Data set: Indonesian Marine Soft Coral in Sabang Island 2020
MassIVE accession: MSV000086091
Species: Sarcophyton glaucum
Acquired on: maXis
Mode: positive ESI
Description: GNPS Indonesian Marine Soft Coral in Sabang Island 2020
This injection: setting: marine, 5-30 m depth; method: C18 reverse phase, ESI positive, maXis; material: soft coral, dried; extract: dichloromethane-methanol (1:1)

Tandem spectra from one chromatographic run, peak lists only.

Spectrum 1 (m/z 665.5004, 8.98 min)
129.9790 (20), 147.9914 (95), 300.2792 (8), 538.5175 (32), 539.5208 (13), 540.4727 (96), 541.4752 (36), 542.4785 (7), 558.4839 (97), 559.4865 (38), 560.4914 (7), 665.4999 (100)

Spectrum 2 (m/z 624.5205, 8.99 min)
262.2394 (5), 477.9850 (5), 540.0041 (13), 622.0284 (100), 622.5038 (5), 624.5197 (23)

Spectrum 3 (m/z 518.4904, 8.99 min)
69.0377 (6), 91.0261 (6), 95.0567 (8), 97.0745 (7), 109.0749 (6), 262.2394 (22), 263.2462 (7), 280.2525 (52), 281.2534 (11), 334.3003 (7), 500.4801 (100), 501.4836 (47), 502.4836 (10), 518.4906 (44)

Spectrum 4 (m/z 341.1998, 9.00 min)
95.0571 (5), 107.0598 (6), 157.0798 (5), 171.0967 (6), 181.9684 (15), 197.0520 (5), 229.1065 (9), 285.2147 (6), 299.1896 (5), 339.1849 (9), 341.1989 (100)

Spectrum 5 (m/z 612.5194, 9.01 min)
84.9996 (21), 109.0753 (4), 144.0797 (4), 177.1445 (6), 193.1403 (10), 195.1567 (8), 239.2215 (6), 257.2337 (7), 295.1792 (22), 296.1818 (5), 297.1945 (24), 298.1980 (5), 610.5037 (41), 612.5189 (100)

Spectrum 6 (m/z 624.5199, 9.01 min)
262.2392 (4), 477.9859 (4), 540.0027 (12), 558.0148 (4), 622.0284 (100), 624.5199 (30)

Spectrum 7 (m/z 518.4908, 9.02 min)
91.0257 (8), 95.0572 (6), 97.0376 (5), 121.0770 (5), 133.0800 (5), 256.2504 (6), 262.2391 (23), 263.2395 (8), 280.2515 (41), 281.2546 (7), 500.4799 (100), 501.4820 (31), 502.4901 (7), 518.4921 (32)

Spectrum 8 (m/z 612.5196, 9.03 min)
84.9995 (21), 95.0580 (3), 109.0748 (3), 144.0795 (5), 177.1447 (5), 193.1411 (5), 195.1566 (7), 239.2227 (5), 257.2335 (6), 295.1788 (13), 297.1948 (25), 298.1986 (5), 610.5039 (21), 612.5193 (100)

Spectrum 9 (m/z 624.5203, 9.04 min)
477.9864 (4), 540.0037 (13), 622.0287 (100), 624.5198 (30)

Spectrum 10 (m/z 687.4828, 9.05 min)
151.9637 (2), 169.9746 (10), 371.2104 (10), 372.2179 (3), 431.2357 (3), 518.4915 (1), 578.5100 (1), 627.4575 (17), 628.4639 (7), 684.5480 (1), 685.4429 (3), 685.5274 (3), 685.5884 (1), 687.4838 (100)

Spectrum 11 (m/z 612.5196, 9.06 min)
84.9997 (18), 95.0579 (3), 109.0749 (2), 144.0797 (4), 177.1449 (6), 193.1399 (3), 195.1564 (8), 239.2220 (4), 257.2336 (5), 295.1795 (6), 297.1947 (24), 298.1975 (4), 610.5029 (13), 612.5194 (100)

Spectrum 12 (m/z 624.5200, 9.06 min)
477.9847 (4), 540.0031 (11), 622.0286 (100), 624.5197 (29)

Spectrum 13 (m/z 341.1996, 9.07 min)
81.0406 (7), 107.0550 (7), 121.0770 (5), 149.0742 (8), 157.0803 (5), 187.1305 (6), 197.1136 (8), 205.9811 (5), 285.2137 (5), 339.1838 (21), 341.1990 (100)

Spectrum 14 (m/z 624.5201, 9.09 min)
477.9846 (4), 540.0045 (12), 622.0286 (100), 624.5195 (26)

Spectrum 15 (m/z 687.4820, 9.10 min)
147.9897 (2), 151.9623 (5), 169.9757 (13), 276.2536 (2), 350.2969 (5), 371.2046 (3), 431.2336 (2), 500.4788 (2), 578.5104 (3), 627.4572 (2), 628.4578 (2), 685.4379 (4), 685.5235 (3), 687.4825 (100)

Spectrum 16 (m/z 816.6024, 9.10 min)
104.0799 (15), 132.0775 (9), 178.0896 (2), 184.0544 (19), 283.0074 (2), 556.4721 (3), 687.4770 (5), 688.4869 (2), 759.5328 (2), 798.5929 (31), 799.5972 (15), 800.5978 (4), 814.6009 (5), 816.6004 (100)

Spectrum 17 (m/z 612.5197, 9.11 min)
84.9995 (19), 95.0583 (2), 97.0735 (2), 144.0794 (4), 177.1445 (7), 195.1563 (8), 239.2222 (4), 257.2338 (4), 295.1794 (2), 297.1952 (25), 298.1981 (4), 356.2720 (2), 610.5038 (6), 612.5195 (100)

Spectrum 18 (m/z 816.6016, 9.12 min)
104.0800 (14), 132.0787 (10), 184.0542 (25), 185.0575 (4), 687.4781 (4), 688.4917 (3), 745.4858 (4), 759.5292 (3), 760.5411 (8), 798.5913 (32), 799.5967 (18), 800.5946 (6), 814.6005 (5), 816.6011 (100)

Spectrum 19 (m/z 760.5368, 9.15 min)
184.0550 (20), 185.0573 (2), 346.2624 (1), 347.2672 (1), 349.1914 (15), 350.1945 (4), 480.2917 (1), 507.1686 (2), 598.4827 (2), 689.5005 (1), 729.4062 (2), 757.5768 (17), 758.5749 (13), 760.5366 (100)

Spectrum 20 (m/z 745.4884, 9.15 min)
184.0544 (84), 185.0590 (4), 493.2724 (22), 494.2786 (8), 509.1812 (4), 687.4796 (8), 745.4866 (100)

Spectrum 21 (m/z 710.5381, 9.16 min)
184.0552 (4), 262.2397 (4), 352.3103 (4), 390.2912 (10), 416.3096 (3), 454.2903 (9), 545.3843 (2), 646.5395 (32), 647.5434 (14), 648.5415 (5), 707.1699 (29), 708.1725 (33), 708.6148 (3), 710.5379 (100)

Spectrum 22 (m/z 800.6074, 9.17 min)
104.0801 (23), 132.0782 (9), 184.0547 (65), 185.0582 (6), 797.6352 (4), 800.6073 (100)

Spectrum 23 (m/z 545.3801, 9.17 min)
93.0407 (2), 109.0741 (2), 119.0610 (2), 135.0902 (2), 137.1090 (2), 161.0741 (2), 179.1245 (2), 184.8708 (2), 207.1185 (1), 271.1161 (2), 289.1279 (12), 542.3851 (2), 543.4012 (5), 545.3793 (100)

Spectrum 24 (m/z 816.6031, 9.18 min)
104.0807 (19), 132.0783 (7), 184.0550 (80), 185.0577 (5), 687.4831 (4), 759.5294 (5), 798.5900 (30), 799.5918 (14), 800.5929 (5), 814.5875 (13), 816.6024 (100)

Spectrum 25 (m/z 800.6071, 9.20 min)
104.0800 (21), 132.0783 (9), 184.0547 (65), 185.0575 (8), 797.6321 (4), 798.6375 (3), 800.6074 (100)

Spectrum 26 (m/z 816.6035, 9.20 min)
104.0807 (22), 132.0783 (9), 184.0545 (70), 185.0586 (4), 687.4864 (3), 750.5556 (9), 759.5289 (7), 760.5299 (5), 798.5929 (25), 799.5917 (16), 800.6039 (5), 814.5884 (15), 816.6032 (100)

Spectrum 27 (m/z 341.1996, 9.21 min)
81.0412 (9), 91.0265 (6), 93.0433 (6), 96.0529 (6), 119.0618 (6), 145.0787 (12), 161.0753 (6), 181.9729 (5), 185.1140 (6), 205.9985 (5), 296.3237 (8), 328.2523 (6), 339.1824 (12), 341.1996 (100)

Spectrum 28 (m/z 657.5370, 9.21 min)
84.9991 (14), 145.0283 (14), 262.2402 (54), 280.2505 (21), 341.1992 (18), 500.4792 (78), 501.4829 (31), 516.4735 (18), 518.4916 (100), 519.4929 (36), 534.4902 (22), 654.5682 (49), 655.4556 (13), 655.5692 (28)

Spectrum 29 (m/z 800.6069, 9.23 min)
104.0807 (18), 132.0783 (7), 184.0546 (70), 185.0582 (7), 797.6324 (4), 798.6371 (3), 800.6066 (100)

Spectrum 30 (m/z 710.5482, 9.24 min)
259.2292 (20), 272.2459 (18), 276.2561 (100), 277.2590 (22), 294.2682 (14), 368.3088 (9), 390.2912 (12), 530.4894 (31), 531.4943 (10), 532.5057 (11), 646.5389 (34), 647.5437 (14), 707.1656 (9), 710.5399 (100)

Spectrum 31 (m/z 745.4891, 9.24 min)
184.0548 (59), 185.0565 (3), 321.3036 (3), 469.1213 (2), 489.2420 (6), 490.2489 (3), 496.3244 (3), 497.3063 (19), 498.3116 (3), 687.4868 (3), 745.4893 (100)

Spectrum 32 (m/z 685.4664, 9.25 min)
213.1120 (1), 329.2011 (1), 343.1804 (1), 369.1960 (20), 370.1998 (5), 387.2076 (3), 429.2191 (10), 430.2222 (3), 625.4424 (6), 626.4437 (2), 682.5403 (1), 682.5922 (1), 683.5993 (1), 685.4661 (100)

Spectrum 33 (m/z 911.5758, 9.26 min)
313.2620 (1), 314.2704 (1), 655.3300 (2), 656.3321 (1), 659.3618 (7), 660.3698 (2), 661.3671 (1), 749.5221 (1), 911.5756 (100)

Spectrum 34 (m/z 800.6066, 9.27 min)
104.0799 (17), 132.0787 (7), 184.0547 (67), 185.0574 (9), 797.6242 (5), 800.6082 (100)

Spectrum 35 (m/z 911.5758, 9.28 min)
104.0808 (2), 184.0551 (1), 313.2646 (1), 314.2671 (1), 365.0967 (1), 405.1280 (1), 655.3311 (3), 656.3365 (1), 659.3625 (7), 660.3650 (2), 661.3655 (1), 749.5205 (1), 750.5409 (1), 911.5764 (100)

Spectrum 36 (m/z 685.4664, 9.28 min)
169.9746 (2), 213.1092 (1), 297.1738 (1), 369.1965 (17), 370.2001 (5), 387.2071 (3), 429.2176 (9), 430.2222 (3), 625.4426 (6), 626.4468 (2), 682.5973 (3), 683.5120 (1), 683.6013 (1), 685.4657 (100)

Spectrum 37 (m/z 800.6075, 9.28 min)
104.0807 (14), 132.0786 (7), 184.0543 (69), 185.0581 (8), 797.6261 (5), 798.6396 (3), 800.6068 (100)

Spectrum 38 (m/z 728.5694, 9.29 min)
184.0558 (21), 259.2278 (11), 272.2461 (18), 276.2556 (100), 277.2583 (20), 313.2642 (25), 314.2662 (10), 321.3066 (13), 368.3054 (11), 530.4894 (28), 531.4938 (14), 548.5011 (17), 549.4949 (9), 726.5345 (14)

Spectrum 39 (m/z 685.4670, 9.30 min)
169.9753 (2), 213.1105 (1), 343.1841 (1), 350.2948 (2), 369.1959 (22), 370.2015 (6), 387.2052 (3), 429.2204 (10), 430.2253 (3), 625.4438 (5), 626.4493 (3), 682.5951 (3), 683.6037 (2), 685.4658 (100)

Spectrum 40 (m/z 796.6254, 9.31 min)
104.0804 (5), 184.0543 (100), 185.0573 (6), 796.6228 (6)

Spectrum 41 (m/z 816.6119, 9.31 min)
104.0798 (22), 132.0785 (12), 138.0682 (7), 146.9613 (4), 184.0545 (31), 328.3117 (7), 635.5376 (6), 759.5349 (17), 760.5388 (7), 798.5941 (32), 799.5943 (16), 800.6006 (6), 814.5857 (28), 816.6022 (100)

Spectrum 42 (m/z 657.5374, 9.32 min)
262.2396 (53), 276.2560 (57), 334.3018 (46), 341.1996 (33), 500.4793 (70), 514.4933 (77), 515.4978 (45), 516.4747 (34), 518.4926 (100), 519.4905 (38), 532.5045 (86), 533.5081 (33), 654.5643 (42), 657.5468 (69)

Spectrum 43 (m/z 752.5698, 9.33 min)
81.0403 (20), 179.1601 (23), 257.2127 (82), 274.2401 (51), 275.2256 (35), 280.2517 (100), 281.2547 (25), 292.2512 (18), 376.3136 (25), 394.3251 (24), 554.4923 (68), 555.4956 (34), 572.5018 (45), 573.5062 (21)

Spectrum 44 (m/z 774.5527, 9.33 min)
184.0546 (9), 185.0593 (1), 346.2622 (1), 612.4955 (1), 613.4991 (1), 774.5521 (100)

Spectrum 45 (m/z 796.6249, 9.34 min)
104.0810 (6), 184.0545 (100), 185.0588 (6), 796.6254 (8)

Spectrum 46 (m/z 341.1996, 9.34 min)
69.0373 (5), 133.0809 (5), 147.0969 (5), 169.0807 (6), 173.0757 (5), 199.1271 (6), 209.0669 (5), 285.2031 (4), 339.1784 (4), 341.1989 (100)

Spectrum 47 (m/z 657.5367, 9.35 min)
262.2398 (29), 276.2566 (56), 334.3000 (40), 341.1988 (43), 500.4776 (54), 514.4962 (84), 515.4990 (33), 518.4903 (54), 519.4935 (28), 532.5063 (100), 533.5128 (35), 597.4473 (35), 654.5651 (37), 655.4509 (40)

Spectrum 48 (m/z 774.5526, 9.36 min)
184.0544 (8), 346.2639 (2), 494.3043 (1), 594.4810 (1), 612.4976 (2), 613.4989 (1), 771.5715 (1), 772.6161 (1), 774.5522 (100)

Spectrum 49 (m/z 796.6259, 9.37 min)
104.0803 (4), 184.0545 (100), 185.0574 (6), 796.6245 (8)

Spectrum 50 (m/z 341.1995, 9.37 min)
95.0217 (5), 105.0426 (5), 116.0839 (5), 119.0603 (5), 133.0770 (6), 163.0910 (6), 176.0973 (4), 192.8211 (4), 267.1977 (5), 339.1885 (13), 341.2004 (100)

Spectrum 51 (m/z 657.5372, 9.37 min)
84.9998 (18), 276.2574 (61), 334.3008 (40), 341.1973 (25), 500.4811 (26), 514.4949 (77), 515.4969 (36), 516.4792 (16), 518.4910 (47), 519.4961 (16), 532.5067 (100), 533.5086 (43), 654.5658 (26), 655.4539 (30)

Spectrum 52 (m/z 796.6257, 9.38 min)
104.0802 (5), 184.0546 (100), 185.0574 (5), 796.6252 (7)

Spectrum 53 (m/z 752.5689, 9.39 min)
184.0551 (44), 257.2126 (76), 274.2413 (49), 275.2231 (30), 280.2518 (100), 349.1903 (37), 361.2637 (31), 376.3139 (34), 394.3289 (32), 554.4916 (68), 555.4946 (36), 572.5001 (34), 687.4844 (39), 750.5470 (54)

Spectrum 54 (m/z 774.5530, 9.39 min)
184.0547 (90), 185.0586 (5), 500.4776 (5), 518.4904 (6), 772.6332 (4), 774.5514 (100)

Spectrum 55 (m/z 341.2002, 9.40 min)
88.0471 (13), 115.9409 (6), 119.0595 (6), 121.0780 (13), 137.1082 (6), 145.0740 (7), 169.0877 (7), 173.1147 (11), 186.1668 (9), 256.2498 (9), 284.2833 (6), 296.3197 (10), 339.1778 (17), 341.2003 (100)

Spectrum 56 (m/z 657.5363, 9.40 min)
276.2568 (57), 280.2526 (20), 334.3008 (39), 500.4795 (27), 514.4966 (77), 515.4980 (38), 516.4755 (15), 518.4899 (42), 519.4953 (14), 532.5057 (100), 533.5096 (44), 534.4921 (17), 654.5656 (28), 655.5672 (14)

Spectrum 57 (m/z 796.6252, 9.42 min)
104.0804 (4), 184.0546 (100), 185.0577 (7), 796.6248 (8)

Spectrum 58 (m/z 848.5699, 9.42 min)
85.0723 (15), 169.1745 (11), 184.0544 (24), 253.2740 (16), 305.2010 (45), 309.3023 (17), 392.2362 (15), 631.5291 (100), 632.5331 (52), 663.5577 (52), 664.5604 (21), 665.5812 (17), 667.6019 (52), 668.6058 (17)

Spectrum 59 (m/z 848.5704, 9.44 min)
85.0721 (19), 169.1755 (12), 184.0546 (31), 253.2742 (15), 305.2009 (45), 309.3035 (16), 392.2368 (17), 631.5305 (100), 632.5322 (46), 663.5556 (45), 664.5609 (21), 665.5789 (15), 667.6017 (41), 668.6053 (12)

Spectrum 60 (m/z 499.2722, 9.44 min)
497.3940 (100), 499.2713 (53)

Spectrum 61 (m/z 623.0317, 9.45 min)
289.9305 (5), 331.9439 (9), 351.9514 (5), 393.9647 (17), 413.9739 (9), 415.9666 (10), 455.9831 (12), 475.9893 (12), 477.9860 (29), 478.9772 (4), 540.0048 (71), 541.0061 (9), 558.0146 (26), 623.0327 (100)

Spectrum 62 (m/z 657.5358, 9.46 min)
262.2404 (19), 276.2564 (72), 277.2607 (22), 334.3017 (43), 341.2014 (20), 500.4810 (20), 514.4966 (97), 515.5006 (42), 518.4890 (37), 532.5083 (100), 533.5088 (39), 534.4917 (18), 654.5681 (21), 655.4512 (23)

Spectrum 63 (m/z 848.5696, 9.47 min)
85.0720 (25), 127.1238 (17), 184.0543 (40), 253.2762 (18), 305.2009 (47), 309.3043 (15), 392.2365 (19), 631.5289 (100), 632.5338 (51), 663.5577 (54), 664.5603 (28), 665.5873 (16), 667.6016 (52), 668.6076 (19)

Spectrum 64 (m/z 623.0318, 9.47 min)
289.9333 (4), 331.9440 (9), 351.9510 (6), 353.9449 (6), 393.9660 (13), 413.9694 (9), 415.9671 (9), 455.9834 (12), 475.9888 (15), 477.9844 (26), 540.0037 (77), 541.0062 (9), 558.0144 (25), 623.0309 (100)

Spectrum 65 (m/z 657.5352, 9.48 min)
262.2385 (16), 276.2572 (42), 334.2997 (33), 335.3019 (13), 500.4796 (19), 514.4965 (92), 515.4979 (25), 518.4916 (26), 532.5074 (100), 533.5096 (42), 534.4972 (13), 654.4424 (26), 654.5692 (22), 655.4543 (25)

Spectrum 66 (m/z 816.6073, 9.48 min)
104.0814 (14), 146.9584 (8), 184.0549 (100), 185.0588 (7), 341.2015 (4), 635.5366 (15), 747.5012 (8), 759.5327 (34), 760.5348 (14), 798.5998 (25), 799.6046 (17), 800.6017 (7), 814.5920 (8), 816.6037 (77)

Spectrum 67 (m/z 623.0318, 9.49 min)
289.9306 (6), 331.9442 (11), 351.9517 (7), 393.9638 (19), 413.9706 (12), 415.9667 (14), 455.9829 (15), 457.9791 (5), 475.9899 (17), 477.9857 (32), 540.0040 (84), 541.0067 (9), 558.0152 (27), 623.0322 (100)

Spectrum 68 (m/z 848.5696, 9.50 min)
85.0728 (19), 141.1423 (12), 184.0548 (42), 253.2763 (16), 305.2007 (39), 309.3058 (21), 631.5286 (100), 632.5325 (45), 633.5356 (13), 663.5546 (47), 664.5571 (18), 665.5886 (26), 667.6040 (77), 668.6099 (24)

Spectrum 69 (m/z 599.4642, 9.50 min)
121.0772 (7), 319.2163 (13), 339.1831 (6), 340.1879 (6), 341.1998 (92), 342.2032 (22), 343.2173 (48), 344.2172 (10), 345.2386 (5), 515.4036 (18), 516.4081 (8), 596.4328 (13), 597.4489 (73), 599.4637 (100)

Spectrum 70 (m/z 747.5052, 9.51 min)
184.0544 (100), 185.0583 (6), 495.2911 (6), 496.2992 (4), 687.4844 (4), 744.5897 (5), 745.5771 (9), 747.5075 (60)

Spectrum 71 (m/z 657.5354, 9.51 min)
276.2552 (22), 334.3003 (16), 337.1682 (28), 338.1716 (32), 397.1913 (39), 398.1952 (47), 514.4954 (32), 515.4971 (18), 518.4918 (12), 532.5070 (38), 533.5084 (21), 594.4182 (16), 654.4436 (100), 655.4460 (46)

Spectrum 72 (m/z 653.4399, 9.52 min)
337.1686 (62), 338.1718 (16), 397.1920 (88), 398.1957 (21), 399.2007 (4), 514.4977 (5), 532.5059 (4), 593.4163 (17), 594.4222 (7), 653.4398 (100)

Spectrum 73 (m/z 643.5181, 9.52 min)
95.0586 (4), 256.2506 (5), 262.2398 (63), 263.2417 (12), 264.2564 (10), 280.2513 (25), 281.2544 (5), 500.4803 (100), 501.4837 (37), 502.4934 (18), 518.4901 (95), 519.4937 (34), 520.5040 (19), 641.4722 (5)

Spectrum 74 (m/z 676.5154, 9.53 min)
133.0779 (22), 145.0776 (20), 149.0746 (30), 175.0926 (100), 187.0918 (24), 203.0896 (87), 211.1316 (29), 264.2558 (24), 269.1761 (54), 297.1741 (83), 530.5234 (24), 548.5345 (32), 673.4968 (28), 674.5247 (23)

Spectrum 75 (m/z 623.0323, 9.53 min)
331.9459 (8), 351.9500 (5), 393.9636 (20), 413.9694 (12), 415.9668 (11), 455.9834 (13), 457.9777 (5), 475.9922 (16), 477.9844 (31), 478.9872 (5), 540.0028 (84), 541.0074 (11), 558.0146 (25), 623.0313 (100)

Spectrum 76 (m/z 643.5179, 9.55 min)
262.2397 (66), 263.2425 (14), 264.2553 (11), 280.2512 (30), 281.2555 (5), 387.2419 (6), 500.4790 (100), 501.4825 (37), 502.4919 (19), 503.4969 (5), 518.4904 (92), 519.4938 (35), 520.5019 (21), 641.4694 (6)

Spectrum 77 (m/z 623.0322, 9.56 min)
149.1111 (7), 289.9323 (6), 331.9438 (10), 369.1939 (7), 393.9634 (18), 413.9708 (13), 415.9662 (10), 455.9814 (14), 475.9911 (18), 477.9851 (33), 540.0049 (84), 541.0056 (12), 558.0139 (30), 623.0320 (100)

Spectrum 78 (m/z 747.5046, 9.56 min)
184.0544 (18), 185.0588 (1), 201.1468 (1), 313.2657 (2), 359.2521 (1), 377.2206 (1), 491.2565 (6), 492.2639 (1), 497.3053 (14), 498.3085 (4), 687.4799 (1), 744.6030 (1), 745.5770 (2), 747.5042 (100)

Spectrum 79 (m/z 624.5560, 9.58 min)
369.1954 (4), 477.9848 (5), 540.0033 (12), 558.0163 (4), 622.0287 (100), 623.0325 (17)

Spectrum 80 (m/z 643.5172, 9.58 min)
262.2396 (65), 263.2421 (14), 264.2559 (17), 280.2512 (29), 387.2451 (9), 500.4797 (96), 501.4821 (33), 502.4941 (22), 503.4995 (7), 518.4905 (100), 519.4937 (37), 520.5029 (24), 521.5083 (9), 641.4708 (6)

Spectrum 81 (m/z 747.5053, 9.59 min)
184.0546 (43), 185.0564 (2), 313.2635 (3), 359.2479 (3), 377.2234 (3), 491.2583 (7), 492.2550 (2), 497.3062 (15), 498.3087 (4), 603.5370 (2), 690.5077 (3), 744.5890 (4), 745.5771 (5), 747.5038 (100)

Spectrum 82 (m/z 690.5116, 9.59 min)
275.1858 (2), 374.2953 (14), 375.2983 (4), 376.3085 (2), 438.2967 (30), 439.2998 (10), 440.2968 (3), 626.5115 (27), 627.5152 (12), 628.5156 (2), 687.4797 (5), 688.4827 (2), 690.5114 (100)

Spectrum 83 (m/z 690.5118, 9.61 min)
275.1893 (2), 374.2961 (15), 375.2999 (4), 376.3138 (2), 438.2968 (34), 439.2980 (9), 440.2965 (3), 490.4535 (2), 626.5106 (31), 627.5145 (14), 628.5217 (3), 687.4835 (9), 688.4877 (5), 690.5123 (100)

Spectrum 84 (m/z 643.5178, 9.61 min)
262.2395 (66), 263.2416 (11), 264.2557 (21), 280.2518 (32), 281.2544 (5), 500.4803 (97), 501.4829 (35), 502.4940 (30), 503.4994 (6), 518.4913 (100), 519.4937 (41), 520.5046 (33), 521.5084 (6), 641.4786 (5)

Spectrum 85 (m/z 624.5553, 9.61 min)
477.9856 (5), 540.0044 (13), 558.0152 (5), 622.0290 (100), 623.0312 (17)

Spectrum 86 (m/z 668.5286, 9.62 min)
108.0225 (23), 147.9912 (73), 261.0962 (36), 352.3121 (100), 353.3161 (34), 416.3111 (29), 540.4731 (56), 541.4768 (19), 542.4885 (22), 558.4860 (66), 559.4882 (27), 560.4985 (27), 665.5006 (49), 666.5035 (41)

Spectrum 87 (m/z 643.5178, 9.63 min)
262.2401 (62), 263.2425 (13), 264.2558 (24), 280.2516 (32), 281.2552 (6), 500.4789 (92), 501.4822 (43), 502.4947 (39), 503.5007 (9), 518.4897 (100), 519.4944 (36), 520.5053 (38), 521.5095 (9), 641.4746 (7)

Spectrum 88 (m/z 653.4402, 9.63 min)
95.0571 (4), 276.2585 (4), 337.1684 (51), 338.1701 (10), 339.1840 (4), 397.1917 (66), 398.1945 (12), 399.2036 (9), 514.4946 (10), 532.5052 (11), 593.4181 (13), 594.4151 (7), 650.5318 (7), 653.4393 (100)

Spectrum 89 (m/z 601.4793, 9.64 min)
285.2077 (2), 323.1908 (2), 341.1981 (3), 343.2155 (9), 344.2232 (3), 345.2337 (9), 347.2451 (2), 515.3970 (2), 581.4523 (3), 582.4543 (2), 583.4659 (2), 598.4514 (13), 599.4620 (33), 601.4785 (100)

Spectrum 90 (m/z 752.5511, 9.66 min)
184.0527 (3), 361.2642 (5), 432.3024 (20), 433.3020 (5), 434.3147 (3), 496.3037 (19), 497.3059 (5), 630.5451 (4), 688.5511 (33), 689.5547 (17), 690.5601 (4), 749.5225 (3), 750.5316 (6), 752.5498 (100)

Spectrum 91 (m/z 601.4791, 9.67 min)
325.2010 (3), 341.2017 (5), 342.1979 (4), 343.2144 (27), 344.2167 (6), 345.2308 (10), 346.2333 (3), 347.2152 (4), 515.4066 (4), 537.4524 (3), 581.4561 (13), 598.4476 (17), 599.4634 (63), 601.4800 (100)
